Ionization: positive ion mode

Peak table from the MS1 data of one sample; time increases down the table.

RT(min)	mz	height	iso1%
0.08	186.963	3.2e1	-
0.19	186.956	2.2e1	-
0.21	117.936	2.4e1	-
0.22	135.949	1.9e1	-
0.23	113.962	4.6e1	-
0.26	128.951	3.4e1	-
0.29	145.932	2.6e1	-
0.30	130.969	4.9e1	-
0.32	186.962	2.3e1	-
0.39	143.963	2.0e1	-
0.41	186.958	2.7e1	-
0.43	145.932	2.8e1	-
0.45	158.963	6.7e1	11
0.51	117.937	2.4e1	-
0.53	143.956	2.1e1	-
0.57	128.953	3.6e1	-
0.62	117.934	2.3e1	-
0.63	143.962	2.2e1	-
0.67	117.938	2.5e1	-
0.68	146.165	5.3e1	-
0.70	105.004	3.9e1	-
0.70	152.037	3.4e1	-
0.70	928.790	3.1e1	-
0.70	984.793	2.8e1	90
0.70	285.895	2.3e1	-
0.70	540.874	2.3e1	-
0.70	943.294	2.3e1	-
0.70	130.018	2.2e1	-
0.71	452.894	8.6e1	-
0.71	555.851	8.5e1	-
0.71	755.847	8.4e1	-
0.71	611.887	8.1e1	-
0.71	496.903	7.5e1	-
0.71	451.900	7.4e1	-
0.71	870.827	7.1e1	-
0.71	756.842	7.0e1	-
0.71	215.916	6.9e1	-
0.71	785.818	6.8e1	-
0.71	869.834	6.6e1	-
0.71	497.905	6.5e1	-
0.71	481.855	6.2e1	-
0.71	757.827	6.1e1	-
0.71	100.025	6.1e1	-
0.71	300.903	5.9e1	-
0.71	786.809	5.6e1	-
0.71	728.853	5.0e1	-
0.71	585.882	5.0e1	-
0.71	783.815	4.8e1	-
0.71	483.858	4.7e1	-
0.71	899.787	4.7e1	-
0.71	110.317	4.7e1	-
0.71	116.989	4.2e1	-
0.71	484.845	3.8e1	-
0.71	272.947	3.4e1	-
0.71	156.015	3.0e1	-
0.71	338.916	2.8e1	-
0.71	897.794	2.7e1	-
0.71	654.841	2.7e1	-
0.71	227.987	2.2e1	-
0.71	827.807	2.2e1	-
0.71	355.931	2.2e1	-
0.71	715.782	2.0e1	-
0.71	873.815	2.0e1	-
0.71	886.792	2.0e1	-
0.72	701.788	8.4e1	-
0.72	296.940	7.5e1	-
0.72	129.035	6.9e1	-
0.72	141.963	6.6e1	-
0.72	498.902	6.5e1	-
0.72	703.790	6.5e1	-
0.72	557.851	6.0e1	-
0.72	445.834	6.0e1	-
0.72	615.862	5.7e1	-
0.72	529.869	5.3e1	-
0.72	583.893	4.8e1	-
0.72	298.944	4.6e1	-
0.72	499.902	4.4e1	-
0.72	123.044	4.3e1	-
0.72	263.931	4.1e1	-
0.72	530.862	3.6e1	-
0.72	568.846	3.4e1	-
0.72	536.884	3.3e1	-
0.72	369.877	2.9e1	-
0.72	329.892	2.4e1	-
0.72	955.810	2.0e1	-
0.73	450.902	8.0e1	-
0.73	645.840	6.3e1	-
0.73	442.876	5.8e1	-
0.73	244.870	4.0e1	-
0.73	367.880	3.9e1	-
0.73	867.828	3.9e1	-
0.73	680.827	3.8e1	-
0.73	224.905	3.3e1	-
0.73	684.820	3.1e1	-
0.73	123.040	2.9e1	-
0.73	110.263	2.6e1	-
0.73	650.828	2.4e1	-
0.73	233.931	2.0e1	-
0.74	132.999	4.5e1	-
0.74	115.991	4.1e1	-
0.74	232.925	4.0e1	-
0.74	151.951	2.1e1	-
0.79	1064.429	7.6e1	-
0.85	120.065	5.2e1	-
0.86	149.066	7.1e1	-
0.86	221.029	3.2e1	-
0.86	320.962	2.7e1	-
0.87	177.063	7.7e1	-
0.87	203.053	6.6e1	-
0.90	249.035	6.6e1	-
0.90	513.124	5.2e1	-
0.91	265.014	7.3e1	-
0.92	527.151	7.6e1	-
0.92	204.089	4.6e1	-
0.92	115.040	3.0e1	-
0.93	364.066	8.7e1	-
0.93	163.060	8.4e1	-
0.93	337.084	7.1e1	-
0.93	441.103	7.0e1	-
0.93	1749.545	6.7e1	-
0.93	1227.371	5.2e1	-
0.93	305.141	4.0e1	-
0.93	832.297	2.8e1	-
0.94	136.063	8.3e1	-
0.94	322.082	8.1e1	-
0.94	738.154	7.5e1	-
0.94	174.077	6.0e1	-
0.94	645.162	5.7e1	-
0.94	112.050	5.4e1	-
0.94	175.111	5.4e1	-
0.94	314.084	3.3e1	-
0.94	615.160	3.1e1	-
0.95	1139.230	5.9e1	-
0.95	134.045	5.5e1	-
0.95	576.092	4.6e1	-
0.95	381.546	4.6e1	-
0.95	354.103	4.2e1	-
0.95	428.045	3.7e1	-
0.96	1201.225	6.5e1	-
0.96	455.012	5.2e1	-
0.96	776.108	4.8e1	-
0.96	836.126	3.8e1	-
0.96	451.044	3.0e1	-
0.96	499.115	4.1e1	-
0.96	805.172	3.5e1	-
0.96	897.075	3.5e1	-
0.98	585.106	4.3e1	-
0.98	175.116	2.9e1	-
0.98	743.016	2.8e1	-
0.98	210.941	2.4e1	-
0.99	169.015	5.4e1	-
0.99	607.081	3.9e1	-
0.99	569.113	3.1e1	-
0.99	212.845	2.5e1	-
0.99	113.024	1.9e1	-
1.00	501.032	4.7e1	-
1.00	758.979	3.5e1	-
1.00	805.183	2.1e1	-
1.01	366.112	3.9e1	-
1.01	174.891	4.2e1	-
1.01	212.849	2.9e1	-
1.02	304.147	1.9e1	-
1.04	495.017	3.2e1	-
1.04	707.211	1.9e1	-
1.05	463.060	3.3e1	-
1.05	490.172	2.9e1	-
1.06	265.017	3.5e1	-
1.06	797.144	2.0e1	-
1.07	348.066	3.2e1	-
1.07	489.184	2.5e1	-
1.07	396.031	3.6e1	-
1.07	175.120	2.1e1	-
1.10	230.990	2.8e1	-
1.10	275.993	2.8e1	-
1.10	495.010	2.7e1	-
1.10	127.041	2.7e1	-
1.12	157.014	3.3e1	-
1.13	275.988	2.4e1	-
1.14	265.021	2.8e1	-
1.15	247.046	6.8e1	-
1.15	321.966	2.6e1	-
1.15	499.110	1.9e1	-
1.21	123.046	3.4e1	-
1.21	495.015	2.3e1	-
1.21	127.038	2.1e1	-
1.23	543.133	6.8e1	-
1.23	275.990	3.4e1	-
1.23	165.056	3.3e1	-
1.23	265.011	2.0e1	-
1.24	325.046	4.7e1	20
1.25	363.000	4.9e1	-
1.26	139.009	2.1e1	-
1.27	141.963	2.0e1	-
1.29	383.082	4.2e1	-
1.31	396.027	2.6e1	-
1.32	514.127	6.1e1	-
1.33	152.058	6.7e1	-
1.33	356.158	6.2e1	-
1.34	261.056	7.1e1	-
1.34	161.091	5.2e1	-
